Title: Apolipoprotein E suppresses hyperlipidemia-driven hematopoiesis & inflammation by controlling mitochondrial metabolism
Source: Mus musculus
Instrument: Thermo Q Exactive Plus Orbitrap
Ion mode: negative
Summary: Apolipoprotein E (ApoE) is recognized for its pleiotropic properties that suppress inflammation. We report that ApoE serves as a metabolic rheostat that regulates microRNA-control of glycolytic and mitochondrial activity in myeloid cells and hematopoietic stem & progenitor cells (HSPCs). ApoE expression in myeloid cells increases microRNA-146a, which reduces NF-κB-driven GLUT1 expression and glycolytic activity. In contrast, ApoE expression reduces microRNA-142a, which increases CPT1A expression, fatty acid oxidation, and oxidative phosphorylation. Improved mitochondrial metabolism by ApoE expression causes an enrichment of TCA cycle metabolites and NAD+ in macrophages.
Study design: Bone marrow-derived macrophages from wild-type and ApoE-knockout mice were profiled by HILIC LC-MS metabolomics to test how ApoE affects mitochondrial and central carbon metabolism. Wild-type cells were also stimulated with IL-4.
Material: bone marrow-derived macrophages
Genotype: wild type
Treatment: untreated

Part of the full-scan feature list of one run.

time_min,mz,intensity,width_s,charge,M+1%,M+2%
6.40,141.0623,7.6e4,78,-,-,-
6.40,225.0651,7.2e4,12,-,-,-
6.40,242.0253,6.9e4,14,-,-,-
6.40,314.9807,6.7e4,44,-,-,-
6.40,280.0080,6.6e4,29,-,-,-
6.40,97.0407,5.5e4,10,-,-,-
6.40,206.1118,4.9e4,15,-,-,-
6.43,127.0767,5.0e5,43,1,9,-
6.43,171.0434,2.5e5,17,-,-,-
6.43,150.0564,1.7e5,20,-,-,-
6.43,273.0569,1.4e5,38,-,-,-
6.43,122.9857,1.2e5,32,-,-,-
6.43,293.1608,1.1e5,17,-,-,-
6.43,200.1296,9.3e4,22,-,-,-
6.43,173.0404,9.0e4,15,-,-,-
6.43,180.0419,8.1e4,94,-,-,-
6.43,337.0968,5.4e4,24,-,-,-
6.46,215.0152,6.3e5,109,-,-,-
6.46,204.0436,5.9e5,19,1,8,30
6.46,329.0472,3.5e5,29,-,-,-
6.46,225.0440,1.8e5,29,-,-,-
6.46,99.0088,1.3e5,46,-,-,-
6.46,204.0512,9.4e4,15,-,-,-
6.46,188.0568,7.4e4,37,-,-,-
6.46,167.0385,6.1e4,29,-,-,-
6.46,142.9755,5.7e4,43,-,-,-
6.46,181.0353,5.4e4,80,-,-,-
6.46,237.0903,5.3e4,24,-,-,-
6.49,142.0205,1.1e6,114,-,-,-
6.49,175.0979,8.7e5,41,-,-,-
6.49,175.0615,5.6e5,44,1,10,-
6.49,218.0067,1.3e5,63,-,-,-
6.49,323.1176,1.1e5,41,-,-,-
6.49,232.9250,1.0e5,102,-,-,-
6.49,236.9715,1.0e5,77,-,-,-
6.49,180.0881,8.6e4,95,-,-,-
6.49,156.9844,7.8e4,121,-,-,-
6.49,288.9094,7.1e4,24,-,-,-
6.49,140.9719,6.9e4,94,-,-,-
6.49,156.0670,6.7e4,80,-,-,-
